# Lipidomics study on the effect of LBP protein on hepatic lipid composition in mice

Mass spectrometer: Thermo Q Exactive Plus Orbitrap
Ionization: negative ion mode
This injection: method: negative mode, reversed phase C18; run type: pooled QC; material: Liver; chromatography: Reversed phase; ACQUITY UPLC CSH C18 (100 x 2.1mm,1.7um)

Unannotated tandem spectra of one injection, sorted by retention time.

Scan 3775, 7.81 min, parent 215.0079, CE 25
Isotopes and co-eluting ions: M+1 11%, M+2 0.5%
Tall, 20-100% at m/z 215.0079.
Short, 0-5% at m/z 215.0574; 215.0466.

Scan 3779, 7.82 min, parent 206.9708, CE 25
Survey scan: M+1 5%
Tall, 20-100% at m/z 162.9810; 206.9707.
Medium, 5-20% at m/z 118.9912.

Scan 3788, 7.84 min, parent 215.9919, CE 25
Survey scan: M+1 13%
Tall, 20-100% at m/z 215.9916.
Short, 0-5% at m/z 144.0073.

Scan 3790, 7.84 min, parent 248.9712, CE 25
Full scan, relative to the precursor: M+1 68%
Tall, 20-100% at m/z 248.9713; 112.9839.
Medium, 5-20% at m/z 180.9102.
Short, 0-5% at m/z 136.9078; 180.9707; 210.9467; 193.9194.

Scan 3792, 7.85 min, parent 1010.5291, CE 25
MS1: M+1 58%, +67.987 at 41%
Tall, 20-100% at m/z 112.9838.
Medium, 5-20% at m/z 858.5073; 180.9710.
Short, 0-5% at m/z 857.5103; 144.8904; 315.1386; 161.1489.

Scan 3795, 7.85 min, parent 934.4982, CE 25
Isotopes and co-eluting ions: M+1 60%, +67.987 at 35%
Tall, 20-100% at m/z 277.1207; 112.9838.
Medium, 5-20% at m/z 146.0802; 104.9521; 710.2366; 102.9550; 159.8891; 773.7559; 308.3837; 308.9552.

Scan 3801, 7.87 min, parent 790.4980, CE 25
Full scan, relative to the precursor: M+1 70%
Tall, 20-100% at m/z 327.2308; 790.5019; 255.2305; 283.2386.
Medium, 5-20% at m/z 480.2736; 303.2301; 126.9037; 168.0051; 376.6959; 633.1110.

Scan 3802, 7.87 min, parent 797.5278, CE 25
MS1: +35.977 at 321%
Tall, 20-100% at m/z 279.2305; 307.2623; 797.5283.
Medium, 5-20% at m/z 305.2447; 152.9940; 281.2444.

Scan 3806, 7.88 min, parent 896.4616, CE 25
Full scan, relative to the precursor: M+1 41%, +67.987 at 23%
Tall, 20-100% at m/z 828.4727; 408.7652; 132.0157; 260.2956; 304.1245; 367.1162; 357.0956; 331.7444; 178.8091; 84.8944.

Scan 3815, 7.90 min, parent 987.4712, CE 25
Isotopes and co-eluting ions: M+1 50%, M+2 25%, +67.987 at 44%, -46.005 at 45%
Tall, 20-100% at m/z 417.0090; 398.9991; 655.2377.
Medium, 5-20% at m/z 609.2347; 236.9467; 703.2325; 371.0031; 657.2333; 254.9571; 342.9708.

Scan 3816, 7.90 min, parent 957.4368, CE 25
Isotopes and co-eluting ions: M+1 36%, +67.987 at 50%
Tall, 20-100% at m/z 657.1935; 625.2032; 957.4360; 673.2062; 312.9392; 96.9584; 386.9758; 226.8193; 126.9033; 858.5164.

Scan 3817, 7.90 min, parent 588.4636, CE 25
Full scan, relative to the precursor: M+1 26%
Tall, 20-100% at m/z 588.4635.
Short, 0-5% at m/z 126.9032; 110.9289; 553.5369; 544.0610.

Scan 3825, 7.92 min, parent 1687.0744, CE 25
Tall, 20-100% at m/z 857.5135; 303.2307.
Medium, 5-20% at m/z 241.0101; 255.2309; 391.2230; 553.2759; 858.5145; 152.9940.
Short, 0-5% at m/z 222.9998; 78.9574.

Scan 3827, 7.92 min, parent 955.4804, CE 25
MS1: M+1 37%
Tall, 20-100% at m/z 96.9584; 857.5129.
Medium, 5-20% at m/z 303.2291; 255.2319; 174.9545; 391.2215; 241.0102; 146.9601.
Short, 0-5% at m/z 75.0145.

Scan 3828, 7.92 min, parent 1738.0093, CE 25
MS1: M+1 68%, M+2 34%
Tall, 20-100% at m/z 857.5157; 255.2314; 303.2326; 1635.4318.
Medium, 5-20% at m/z 78.6656; 378.7351; 503.9405; 146.8598; 158.4326; 94.3132.

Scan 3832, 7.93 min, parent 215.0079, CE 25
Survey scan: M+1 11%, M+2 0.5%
Tall, 20-100% at m/z 215.0078.
Short, 0-5% at m/z 215.0571; 215.0471.

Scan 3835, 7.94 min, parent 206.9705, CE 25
Tall, 20-100% at m/z 162.9810; 206.9707.
Medium, 5-20% at m/z 118.9912.
Short, 0-5% at m/z 121.0279; 164.8938.

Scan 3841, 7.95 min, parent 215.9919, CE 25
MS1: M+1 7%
Tall, 20-100% at m/z 215.9913.
Short, 0-5% at m/z 144.0073.

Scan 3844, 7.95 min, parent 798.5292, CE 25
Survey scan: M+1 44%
Tall, 20-100% at m/z 281.2467; 305.2462; 306.2497; 798.5312; 282.2498; 303.2310; 738.5009.
Medium, 5-20% at m/z 279.2296; 227.1992; 275.1992.

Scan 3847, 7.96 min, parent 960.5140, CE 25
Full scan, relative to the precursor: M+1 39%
Tall, 20-100% at m/z 112.9838.
Medium, 5-20% at m/z 180.9717; 144.8773; 229.7489; 626.7852.
Short, 0-5% at m/z 454.2649; 397.9787; 610.6596; 108.0163; 193.1396.

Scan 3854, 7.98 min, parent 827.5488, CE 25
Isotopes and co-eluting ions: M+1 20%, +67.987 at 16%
Tall, 20-100% at m/z 304.2343; 303.2307; 767.5292; 305.2375; 253.2152; 254.2187; 766.5256.
Medium, 5-20% at m/z 255.2224; 306.2408; 480.2992.

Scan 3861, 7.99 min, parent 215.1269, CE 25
Tall, 20-100% at m/z 215.0079.
Short, 0-5% at m/z 214.9592; 215.1256; 215.0571; 215.0466; 214.9689.

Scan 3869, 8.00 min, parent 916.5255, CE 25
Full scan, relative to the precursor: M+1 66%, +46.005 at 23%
Tall, 20-100% at m/z 112.9838.
Short, 0-5% at m/z 107.9249; 477.3799; 268.7339; 831.7636; 464.4808; 467.7435; 129.8649; 115.0158.

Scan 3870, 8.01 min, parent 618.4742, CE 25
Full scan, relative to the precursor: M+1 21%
Tall, 20-100% at m/z 618.4734.
Short, 0-5% at m/z 301.5540; 126.2098; 85.6343; 302.1006; 226.1725; 146.7991.

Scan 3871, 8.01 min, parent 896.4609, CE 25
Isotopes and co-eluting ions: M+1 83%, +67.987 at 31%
Tall, 20-100% at m/z 760.4932; 327.2296; 253.2154.
Medium, 5-20% at m/z 283.2393; 828.4607; 112.9837; 144.8842; 244.7667.

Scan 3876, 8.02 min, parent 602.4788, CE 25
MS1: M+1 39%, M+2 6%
Tall, 20-100% at m/z 602.4788.
Short, 0-5% at m/z 150.6152.

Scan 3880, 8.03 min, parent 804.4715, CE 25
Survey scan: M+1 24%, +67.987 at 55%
Tall, 20-100% at m/z 804.4763; 255.2308; 518.2477; 152.9941; 391.2240.
Medium, 5-20% at m/z 303.2311; 717.4427; 566.2503; 262.0075; 279.2318.

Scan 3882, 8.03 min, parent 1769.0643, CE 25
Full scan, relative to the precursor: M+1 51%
Tall, 20-100% at m/z 883.5286.
Medium, 5-20% at m/z 281.2466; 241.0104; 303.2312; 417.2385; 579.2874; 301.5278.
Short, 0-5% at m/z 152.9943; 222.9986; 78.9572.

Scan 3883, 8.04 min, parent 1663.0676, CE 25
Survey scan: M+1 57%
Tall, 20-100% at m/z 883.5317; 833.5062; 834.5113; 857.5184; 303.2350; 858.5192; 241.0102; 279.2299; 1292.8066; 215.3345.

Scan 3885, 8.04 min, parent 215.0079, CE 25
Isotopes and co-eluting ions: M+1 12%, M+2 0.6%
Tall, 20-100% at m/z 215.0079.
Short, 0-5% at m/z 215.0564; 215.1270.

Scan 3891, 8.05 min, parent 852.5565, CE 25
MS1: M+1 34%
Tall, 20-100% at m/z 171.1006; 255.2310; 201.1115; 125.0954.
Medium, 5-20% at m/z 634.4080; 792.5454; 168.0413; 330.2500; 664.4138; 329.2463.

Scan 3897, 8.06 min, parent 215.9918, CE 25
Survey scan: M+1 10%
Tall, 20-100% at m/z 215.9913.
Short, 0-5% at m/z 144.0071.

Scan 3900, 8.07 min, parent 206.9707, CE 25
Tall, 20-100% at m/z 162.9809; 206.9708.
Medium, 5-20% at m/z 118.9911.
Short, 0-5% at m/z 121.0279.

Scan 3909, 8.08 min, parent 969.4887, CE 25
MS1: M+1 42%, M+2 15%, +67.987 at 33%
Tall, 20-100% at m/z 833.5135.
Medium, 5-20% at m/z 241.0089; 279.2318; 255.2307; 391.2226; 553.2763.
Short, 0-5% at m/z 152.9938; 297.0360; 222.9993; 623.8864.

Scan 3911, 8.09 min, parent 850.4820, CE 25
Tall, 20-100% at m/z 790.5323; 279.2314; 329.2458; 305.2463; 303.2306; 804.4830; 277.2156; 253.2152; 255.2300.
Medium, 5-20% at m/z 518.2450.

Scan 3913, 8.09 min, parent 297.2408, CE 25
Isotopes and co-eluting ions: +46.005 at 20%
Tall, 20-100% at m/z 297.2411.
Medium, 5-20% at m/z 297.2056; 297.1654.
Short, 0-5% at m/z 297.0439; 297.2717.

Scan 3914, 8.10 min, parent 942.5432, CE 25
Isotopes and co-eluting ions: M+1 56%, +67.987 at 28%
Tall, 20-100% at m/z 112.9838.
Medium, 5-20% at m/z 806.4825; 884.5436; 81.8914; 331.2604; 407.9608; 93.0326.
Short, 0-5% at m/z 133.9278.

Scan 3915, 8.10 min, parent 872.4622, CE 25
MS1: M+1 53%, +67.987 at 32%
Tall, 20-100% at m/z 804.4736; 391.2226; 518.2454; 255.2316.
Medium, 5-20% at m/z 872.4588; 717.4357; 152.9940; 303.2296; 566.2444.
Short, 0-5% at m/z 279.2290.

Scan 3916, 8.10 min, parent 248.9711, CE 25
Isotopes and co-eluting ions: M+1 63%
Tall, 20-100% at m/z 248.9714.
Medium, 5-20% at m/z 112.9838; 180.9100.

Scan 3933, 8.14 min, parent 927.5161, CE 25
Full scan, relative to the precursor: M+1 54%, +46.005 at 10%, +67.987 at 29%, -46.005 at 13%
Tall, 20-100% at m/z 859.5294.
Medium, 5-20% at m/z 241.0105; 281.2467; 279.2321; 579.2910; 417.2378.
Short, 0-5% at m/z 223.0001; 102.9550; 152.9941; 96.9581.

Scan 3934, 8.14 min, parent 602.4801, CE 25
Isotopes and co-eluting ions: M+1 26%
Tall, 20-100% at m/z 602.4787.
Short, 0-5% at m/z 168.0205; 81.9268; 110.9209.

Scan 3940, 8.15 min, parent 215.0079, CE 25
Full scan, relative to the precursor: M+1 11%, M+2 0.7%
Tall, 20-100% at m/z 215.0078.
Short, 0-5% at m/z 215.0559; 214.9581; 215.1265.

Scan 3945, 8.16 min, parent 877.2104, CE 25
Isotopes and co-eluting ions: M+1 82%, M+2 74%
Tall, 20-100% at m/z 223.0262; 165.0392; 91.0204; 816.5471; 239.0575; 303.2310; 279.2315; 304.2339.
Medium, 5-20% at m/z 327.2289; 96.9583.

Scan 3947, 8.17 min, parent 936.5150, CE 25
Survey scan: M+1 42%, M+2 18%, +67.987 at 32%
Tall, 20-100% at m/z 112.9838.
Medium, 5-20% at m/z 180.9713.
Short, 0-5% at m/z 126.9037; 105.9736; 858.7192; 208.0232; 279.2307; 270.8178.

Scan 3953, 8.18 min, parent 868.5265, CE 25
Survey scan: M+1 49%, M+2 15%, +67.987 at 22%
Tall, 20-100% at m/z 112.9838.
Short, 0-5% at m/z 279.2310.

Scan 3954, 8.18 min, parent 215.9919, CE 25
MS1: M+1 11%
Tall, 20-100% at m/z 215.9916.
Short, 0-5% at m/z 144.0071.

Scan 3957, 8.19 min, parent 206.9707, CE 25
Tall, 20-100% at m/z 162.9810; 206.9708.
Medium, 5-20% at m/z 118.9912.
Short, 0-5% at m/z 121.0275.

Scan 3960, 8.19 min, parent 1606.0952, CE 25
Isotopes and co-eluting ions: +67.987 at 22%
Tall, 20-100% at m/z 279.2307; 303.2312; 790.5334; 740.5182.
Medium, 5-20% at m/z 253.2149; 897.1600; 168.0421; 270.2291; 124.6323; 915.5709.

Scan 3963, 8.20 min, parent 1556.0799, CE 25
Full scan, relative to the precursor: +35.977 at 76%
Tall, 20-100% at m/z 279.2309; 740.5191; 253.2151.
Medium, 5-20% at m/z 301.5435; 478.2886.
Short, 0-5% at m/z 741.5283; 280.2325; 82.2798; 201.6830; 1355.1542.

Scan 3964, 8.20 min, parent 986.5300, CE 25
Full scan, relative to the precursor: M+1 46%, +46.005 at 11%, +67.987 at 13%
Tall, 20-100% at m/z 112.9838.
Medium, 5-20% at m/z 180.9709.
Short, 0-5% at m/z 303.2329; 321.1368; 604.7258.

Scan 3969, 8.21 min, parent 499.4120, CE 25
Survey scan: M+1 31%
Tall, 20-100% at m/z 499.4166; 255.2307; 125.0952.
Medium, 5-20% at m/z 261.1328; 187.0954; 243.1210.
Short, 0-5% at m/z 97.0638; 111.0799; 278.8202; 425.0814.

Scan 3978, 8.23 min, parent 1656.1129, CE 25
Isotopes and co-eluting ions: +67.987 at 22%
Tall, 20-100% at m/z 303.2307; 790.5348; 279.2309.
Medium, 5-20% at m/z 504.3070; 791.5374; 259.2414.
Short, 0-5% at m/z 304.2330; 168.0414; 87.8363; 850.5491.

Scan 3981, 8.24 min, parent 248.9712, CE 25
Tall, 20-100% at m/z 248.9714.
Short, 0-5% at m/z 112.9836; 189.1564.

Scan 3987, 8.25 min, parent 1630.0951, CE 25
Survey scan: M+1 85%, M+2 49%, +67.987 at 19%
Tall, 20-100% at m/z 303.2310; 790.5328; 764.5209; 301.2146; 279.2305; 255.2308.
Medium, 5-20% at m/z 231.2153; 257.2269; 87.4527; 504.3096.

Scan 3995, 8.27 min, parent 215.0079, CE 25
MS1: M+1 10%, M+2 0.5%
Tall, 20-100% at m/z 215.0078.
Short, 0-5% at m/z 215.0564; 214.9593; 214.9693; 215.0470.

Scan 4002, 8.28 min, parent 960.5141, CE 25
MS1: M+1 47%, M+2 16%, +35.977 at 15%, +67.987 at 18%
Tall, 20-100% at m/z 112.9838.
Medium, 5-20% at m/z 180.9711.
Short, 0-5% at m/z 516.0651; 144.8906; 388.3140; 135.9191.

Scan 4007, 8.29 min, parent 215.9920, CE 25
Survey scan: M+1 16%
Tall, 20-100% at m/z 215.9915.
Short, 0-5% at m/z 144.0073.

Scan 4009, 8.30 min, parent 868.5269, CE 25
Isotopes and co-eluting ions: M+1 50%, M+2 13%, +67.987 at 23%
Tall, 20-100% at m/z 112.9838.
Short, 0-5% at m/z 740.5115; 279.2313.

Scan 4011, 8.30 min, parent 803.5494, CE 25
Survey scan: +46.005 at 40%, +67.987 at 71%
Tall, 20-100% at m/z 280.2344; 743.5278; 279.2313; 281.2369; 254.2197; 253.2153.
Medium, 5-20% at m/z 282.2411; 226.7413; 255.2218; 742.5216.

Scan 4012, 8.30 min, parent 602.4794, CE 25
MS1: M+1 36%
Tall, 20-100% at m/z 602.4788.
Short, 0-5% at m/z 150.6152.

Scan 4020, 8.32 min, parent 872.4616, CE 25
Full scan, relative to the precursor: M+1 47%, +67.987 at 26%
Tall, 20-100% at m/z 303.2308; 736.4888; 253.2149.
Medium, 5-20% at m/z 450.2603; 112.9837; 804.4709; 259.2404; 241.0104; 540.1555; 269.2464.

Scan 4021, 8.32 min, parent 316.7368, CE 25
Tall, 20-100% at m/z 316.7369.
Medium, 5-20% at m/z 112.9840.

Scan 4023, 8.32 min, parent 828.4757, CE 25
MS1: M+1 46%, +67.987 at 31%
Tall, 20-100% at m/z 760.4874; 255.2311; 281.2252; 325.2146; 279.2315; 452.2752; 280.2337.
Medium, 5-20% at m/z 767.5313; 303.2262; 327.2314.

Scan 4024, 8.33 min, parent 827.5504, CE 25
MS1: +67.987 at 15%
Tall, 20-100% at m/z 279.2312; 767.5341; 280.2339; 302.2184; 301.2150.
Medium, 5-20% at m/z 303.2226; 256.2349; 766.5234; 255.2307; 304.2304.

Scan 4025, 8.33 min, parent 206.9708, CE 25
Tall, 20-100% at m/z 162.9810; 206.9708.
Medium, 5-20% at m/z 118.9913.
Short, 0-5% at m/z 164.8936; 121.0275.

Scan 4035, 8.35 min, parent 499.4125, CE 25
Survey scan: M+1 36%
Tall, 20-100% at m/z 499.4172; 255.2308; 125.0953.
Medium, 5-20% at m/z 187.0955; 261.1319; 243.1215.
Short, 0-5% at m/z 146.9371; 97.0641; 330.2383; 134.0388.

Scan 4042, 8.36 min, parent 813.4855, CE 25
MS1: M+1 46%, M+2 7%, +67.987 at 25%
Tall, 20-100% at m/z 279.2310; 745.4984; 255.2311.
Medium, 5-20% at m/z 303.2292; 152.9939; 483.2698.
Short, 0-5% at m/z 391.2217; 465.2578; 304.2337; 171.0028.

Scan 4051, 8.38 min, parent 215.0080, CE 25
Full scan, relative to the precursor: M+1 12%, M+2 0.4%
Tall, 20-100% at m/z 215.0078.
Short, 0-5% at m/z 215.0561; 214.9589; 214.9454; 215.1267.

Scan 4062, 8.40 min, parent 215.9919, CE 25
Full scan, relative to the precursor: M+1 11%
Tall, 20-100% at m/z 215.9917.
Short, 0-5% at m/z 144.0072.

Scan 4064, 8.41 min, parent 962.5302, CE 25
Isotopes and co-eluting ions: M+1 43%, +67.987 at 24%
Tall, 20-100% at m/z 112.9838.
Medium, 5-20% at m/z 180.9711.
Short, 0-5% at m/z 279.2320; 110.9737.

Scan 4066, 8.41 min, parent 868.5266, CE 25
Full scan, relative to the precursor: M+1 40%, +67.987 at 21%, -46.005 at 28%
Tall, 20-100% at m/z 112.9839.
Medium, 5-20% at m/z 255.2297.
Short, 0-5% at m/z 87.0074; 868.5328; 303.2327; 277.2166; 843.1089; 177.0570; 406.9277; 216.2692.

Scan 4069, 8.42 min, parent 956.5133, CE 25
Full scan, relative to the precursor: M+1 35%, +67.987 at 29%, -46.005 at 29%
Tall, 20-100% at m/z 174.9542; 146.9593.
Short, 0-5% at m/z 230.7357; 118.9644; 851.6876; 570.2381; 155.8278; 704.1895; 283.1629.

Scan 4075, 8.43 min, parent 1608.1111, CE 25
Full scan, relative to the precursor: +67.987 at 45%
Tall, 20-100% at m/z 279.2309; 766.5348.
Short, 0-5% at m/z 504.3063; 767.5383; 280.2346.

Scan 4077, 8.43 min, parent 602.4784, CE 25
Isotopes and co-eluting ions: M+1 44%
Tall, 20-100% at m/z 602.4791.
Short, 0-5% at m/z 508.0887; 584.5070; 475.0404; 103.9706; 281.3050; 108.0128.

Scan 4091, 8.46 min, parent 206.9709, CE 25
Tall, 20-100% at m/z 162.9810; 206.9709.
Medium, 5-20% at m/z 118.9912.
Short, 0-5% at m/z 121.0276.

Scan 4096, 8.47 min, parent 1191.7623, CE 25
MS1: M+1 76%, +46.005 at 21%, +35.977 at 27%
Tall, 20-100% at m/z 221.1527; 915.5945; 969.6074; 968.5882; 607.3972; 277.1790; 914.5829; 751.4369; 697.4294; 275.1642.

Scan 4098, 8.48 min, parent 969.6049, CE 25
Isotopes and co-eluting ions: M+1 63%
Tall, 20-100% at m/z 969.6055; 533.2719; 751.4379; 205.1579.
Medium, 5-20% at m/z 315.1068; 95.0123; 491.2639; 763.4399; 709.4286; 96.9582.

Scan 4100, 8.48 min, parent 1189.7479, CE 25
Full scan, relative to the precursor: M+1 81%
Tall, 20-100% at m/z 221.1525; 967.5880; 913.5812; 1189.7496.
Medium, 5-20% at m/z 257.1534; 605.3834; 1052.9482; 475.5293; 524.9907.
Short, 0-5% at m/z 179.1515.

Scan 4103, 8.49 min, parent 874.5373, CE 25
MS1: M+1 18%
Tall, 20-100% at m/z 874.5380; 303.2322; 241.0097; 304.2339; 269.2469; 270.2492.
Medium, 5-20% at m/z 152.9942; 814.5313; 406.2464; 279.2299.

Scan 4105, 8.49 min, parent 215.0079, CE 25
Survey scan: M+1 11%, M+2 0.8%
Tall, 20-100% at m/z 215.0078.
Short, 0-5% at m/z 214.9590.

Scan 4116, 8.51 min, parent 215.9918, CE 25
Tall, 20-100% at m/z 215.9916.
Short, 0-5% at m/z 144.0068; 157.8614; 125.8716.

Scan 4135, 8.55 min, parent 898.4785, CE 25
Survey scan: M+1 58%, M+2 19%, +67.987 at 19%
Tall, 20-100% at m/z 303.2308; 762.5042; 241.0094; 295.2621; 279.2305.
Medium, 5-20% at m/z 152.9938; 431.2544; 593.3081; 852.4540; 304.2343.

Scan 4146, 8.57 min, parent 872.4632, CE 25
Tall, 20-100% at m/z 301.2153; 736.4883; 241.0098; 255.2310; 303.2320; 269.2461; 96.9584; 304.2346.
Medium, 5-20% at m/z 257.2252; 112.9844.

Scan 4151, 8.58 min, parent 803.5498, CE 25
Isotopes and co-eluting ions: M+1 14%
Tall, 20-100% at m/z 278.2187; 743.5291; 277.2150; 279.2221; 256.2345; 255.2313.
Medium, 5-20% at m/z 280.2274; 257.2378; 742.5205; 482.3137.

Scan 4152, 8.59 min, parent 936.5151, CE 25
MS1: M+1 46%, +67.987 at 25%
Tall, 20-100% at m/z 112.9838.
Medium, 5-20% at m/z 180.9710.
Short, 0-5% at m/z 868.4487; 232.0350.

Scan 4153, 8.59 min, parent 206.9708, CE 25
Tall, 20-100% at m/z 162.9810; 206.9708.
Medium, 5-20% at m/z 118.9913.

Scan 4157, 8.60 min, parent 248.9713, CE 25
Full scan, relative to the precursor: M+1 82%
Tall, 20-100% at m/z 248.9712.
Medium, 5-20% at m/z 112.9840.
Short, 0-5% at m/z 180.9106; 214.7904.

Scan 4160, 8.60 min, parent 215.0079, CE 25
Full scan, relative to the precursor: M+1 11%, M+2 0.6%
Tall, 20-100% at m/z 215.0079.
Short, 0-5% at m/z 215.0567; 215.0469; 215.1272; 214.9456; 214.9589.

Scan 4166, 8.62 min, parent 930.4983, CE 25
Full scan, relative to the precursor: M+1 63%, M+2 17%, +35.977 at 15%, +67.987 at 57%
Tall, 20-100% at m/z 174.9542; 146.9594.
Short, 0-5% at m/z 118.9645; 112.9841; 280.7408; 408.4285; 241.2449; 787.3575.

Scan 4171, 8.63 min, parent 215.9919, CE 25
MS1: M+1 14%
Tall, 20-100% at m/z 215.9916.
Short, 0-5% at m/z 144.0069; 157.8612; 125.8715.

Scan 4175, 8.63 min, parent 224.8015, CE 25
Tall, 20-100% at m/z 224.8015.
Medium, 5-20% at m/z 126.9031.

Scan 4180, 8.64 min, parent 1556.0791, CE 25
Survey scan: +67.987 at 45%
Tall, 20-100% at m/z 277.2160; 740.5218; 255.2322; 168.0516; 372.5192; 435.5350; 1512.5559.
Medium, 5-20% at m/z 320.2023; 126.2211; 191.3029.

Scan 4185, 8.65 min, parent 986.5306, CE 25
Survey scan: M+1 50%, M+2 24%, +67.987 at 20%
Tall, 20-100% at m/z 112.9838.
Medium, 5-20% at m/z 180.9717.
Short, 0-5% at m/z 790.5283; 757.2570; 174.9543; 297.8341.

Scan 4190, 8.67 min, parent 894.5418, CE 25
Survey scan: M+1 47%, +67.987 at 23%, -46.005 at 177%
Tall, 20-100% at m/z 112.9842; 89.0226; 88.9863.
Medium, 5-20% at m/z 108.8466.

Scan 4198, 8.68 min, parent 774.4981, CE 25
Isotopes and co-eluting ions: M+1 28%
Tall, 20-100% at m/z 281.2465; 282.2496; 327.2305; 267.2310; 279.2308.
Medium, 5-20% at m/z 280.2339; 284.2650; 283.2386; 251.1991; 283.2670.

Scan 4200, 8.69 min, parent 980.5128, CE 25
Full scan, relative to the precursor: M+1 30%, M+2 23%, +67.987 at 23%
Tall, 20-100% at m/z 174.9543; 146.9591.
Short, 0-5% at m/z 897.8193; 108.1270.

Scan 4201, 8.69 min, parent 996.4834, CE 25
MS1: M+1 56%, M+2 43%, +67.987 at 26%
Tall, 20-100% at m/z 146.9367; 190.9264; 102.9467.
Medium, 5-20% at m/z 230.1990; 931.9417; 862.0703; 186.9613; 752.1404; 860.2562; 458.7252.

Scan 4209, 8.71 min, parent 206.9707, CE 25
Tall, 20-100% at m/z 162.9810; 206.9708.
Medium, 5-20% at m/z 118.9912.
Short, 0-5% at m/z 121.0277.

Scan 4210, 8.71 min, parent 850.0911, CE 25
Tall, 20-100% at m/z 350.3229; 727.8839; 450.4652; 575.6221; 118.9572; 159.0616; 156.9326.

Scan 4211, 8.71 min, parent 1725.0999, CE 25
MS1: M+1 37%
Tall, 20-100% at m/z 112.9838.
Medium, 5-20% at m/z 790.5287; 327.2300; 255.2314.
Short, 0-5% at m/z 283.2413.

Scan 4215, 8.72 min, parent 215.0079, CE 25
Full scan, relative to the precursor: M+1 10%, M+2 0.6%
Tall, 20-100% at m/z 215.0078.
Short, 0-5% at m/z 215.0561; 214.9588.

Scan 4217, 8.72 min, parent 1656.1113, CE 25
Tall, 20-100% at m/z 790.5345; 327.2306; 255.2310; 283.2412.
Medium, 5-20% at m/z 480.3059.
Short, 0-5% at m/z 229.1936; 87.8362; 168.0416; 224.0678; 850.5555.

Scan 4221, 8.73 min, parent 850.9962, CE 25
Tall, 20-100% at m/z 327.2307; 255.2310; 790.5344; 283.2411.
Medium, 5-20% at m/z 480.3066; 168.0412; 229.1942.
Short, 0-5% at m/z 224.0673; 462.2967.

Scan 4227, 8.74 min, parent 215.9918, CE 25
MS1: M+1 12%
Tall, 20-100% at m/z 215.9914.
Short, 0-5% at m/z 144.0074.

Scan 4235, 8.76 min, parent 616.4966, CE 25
Tall, 20-100% at m/z 616.4948.
Short, 0-5% at m/z 290.2556; 471.0161; 110.9432; 75.0789; 130.9118; 114.0278; 248.8665.

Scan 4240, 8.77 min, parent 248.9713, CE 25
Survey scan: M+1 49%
Tall, 20-100% at m/z 248.9714.
Short, 0-5% at m/z 231.1884.

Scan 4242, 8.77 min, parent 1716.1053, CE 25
Tall, 20-100% at m/z 909.5446.
Medium, 5-20% at m/z 241.0100; 283.2657; 327.2306; 419.2552; 581.3076; 301.5429; 152.9942.
Short, 0-5% at m/z 222.9978; 101.0602.

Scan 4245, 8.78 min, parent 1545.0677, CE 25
Tall, 20-100% at m/z 279.2310; 738.5038.
Medium, 5-20% at m/z 305.2478; 277.2149; 712.4911.
Short, 0-5% at m/z 226.9283; 301.5304; 255.2301; 476.2724; 253.2143.

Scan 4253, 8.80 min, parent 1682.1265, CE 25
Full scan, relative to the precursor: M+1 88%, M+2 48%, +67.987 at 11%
Tall, 20-100% at m/z 327.2307; 790.5336; 816.5512; 283.2416; 281.2462; 255.2316.
Medium, 5-20% at m/z 480.3085; 506.3280; 229.1953; 1190.0786.

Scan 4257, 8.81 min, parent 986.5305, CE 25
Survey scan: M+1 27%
Tall, 20-100% at m/z 112.9837.
Medium, 5-20% at m/z 642.2415; 180.9716; 688.5880; 445.0059.

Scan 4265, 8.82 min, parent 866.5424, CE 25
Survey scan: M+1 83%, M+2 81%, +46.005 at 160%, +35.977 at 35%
Tall, 20-100% at m/z 327.2310; 816.5491; 281.2461; 283.2400.
Medium, 5-20% at m/z 506.3203; 110.9328; 220.8026; 91.8764.

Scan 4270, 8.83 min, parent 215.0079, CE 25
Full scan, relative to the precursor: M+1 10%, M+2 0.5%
Tall, 20-100% at m/z 215.0079.
Short, 0-5% at m/z 214.9580.

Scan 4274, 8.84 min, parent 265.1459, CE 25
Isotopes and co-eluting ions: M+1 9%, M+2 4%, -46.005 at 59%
Tall, 20-100% at m/z 265.1460.
Medium, 5-20% at m/z 96.9583.

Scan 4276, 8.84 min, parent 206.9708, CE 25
Tall, 20-100% at m/z 162.9810; 206.9708.
Medium, 5-20% at m/z 118.9912.

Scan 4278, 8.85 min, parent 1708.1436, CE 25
Tall, 20-100% at m/z 816.5502; 327.2307; 281.2464; 283.2411.
Medium, 5-20% at m/z 506.3204.
Short, 0-5% at m/z 817.5416; 229.1942; 168.0401; 327.2747; 328.2338.

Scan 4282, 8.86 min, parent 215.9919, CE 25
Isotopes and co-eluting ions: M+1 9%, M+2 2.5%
Tall, 20-100% at m/z 215.9916.
Short, 0-5% at m/z 144.0072.

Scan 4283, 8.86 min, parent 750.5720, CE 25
Tall, 20-100% at m/z 303.2307; 267.2311.
Medium, 5-20% at m/z 227.1998; 255.2310; 690.5208; 464.2750; 259.2411.
Short, 0-5% at m/z 140.0101; 196.0361.

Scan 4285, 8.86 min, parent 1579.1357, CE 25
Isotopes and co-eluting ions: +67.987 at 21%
Tall, 20-100% at m/z 687.5402.
Medium, 5-20% at m/z 816.5494; 168.0415; 327.2300; 688.5445.
Short, 0-5% at m/z 281.2469; 76.3927; 78.9573; 283.2421.
